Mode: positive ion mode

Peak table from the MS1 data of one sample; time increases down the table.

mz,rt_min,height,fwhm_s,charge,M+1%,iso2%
498.470,15.97,3.3e1,11,-,-,-
555.530,15.97,3.0e1,2,-,-,-
509.461,15.97,2.3e1,7,-,-,-
533.454,15.97,1.9e1,3,-,-,-
110.023,15.97,1.6e1,3,-,-,-
569.347,15.97,1.5e1,5,-,-,-
634.578,15.98,7.0e1,18,-,-,-
581.545,15.98,4.9e1,15,-,-,-
614.520,15.98,3.9e1,6,-,-,-
435.264,15.98,2.5e1,5,-,-,-
547.458,15.98,2.3e1,6,-,-,-
533.437,15.98,2.2e1,4,-,-,-
597.580,15.98,2.2e1,3,-,-,-
590.520,15.99,8.4e1,3,-,-,-
712.605,15.99,2.0e1,7,-,-,-
521.448,15.99,2.0e1,7,-,-,-
650.353,15.99,1.5e1,4,-,-,-
644.571,16.00,5.1e1,5,-,-,-
532.447,16.00,2.5e1,5,-,-,-
715.139,16.00,2.3e1,7,-,-,-
601.509,16.00,2.1e1,4,-,-,-
664.626,16.01,5.6e1,9,-,-,-
526.499,16.01,4.8e1,17,-,-,-
686.588,16.01,2.8e1,5,-,-,-
703.646,16.01,1.5e1,4,-,-,-
728.652,16.01,1.5e1,5,-,-,-
350.259,16.02,4.7e1,4,-,-,-
583.554,16.02,3.9e1,9,-,-,-
642.546,16.02,3.5e1,4,-,-,-
284.174,16.02,3.2e1,3,-,-,-
480.419,16.02,2.9e1,6,-,-,-
571.451,16.02,2.1e1,8,-,-,-
273.156,16.02,2.0e1,7,-,-,-
515.322,16.02,2.0e1,6,-,-,-
310.811,16.02,7.3e1,3,-,-,-
676.628,16.02,4.4e1,12,-,-,-
651.607,16.02,4.2e1,6,-,-,-
512.482,16.02,3.6e1,7,-,-,-
537.477,16.02,2.8e1,2,-,-,-
332.277,16.03,7.6e1,4,-,-,-
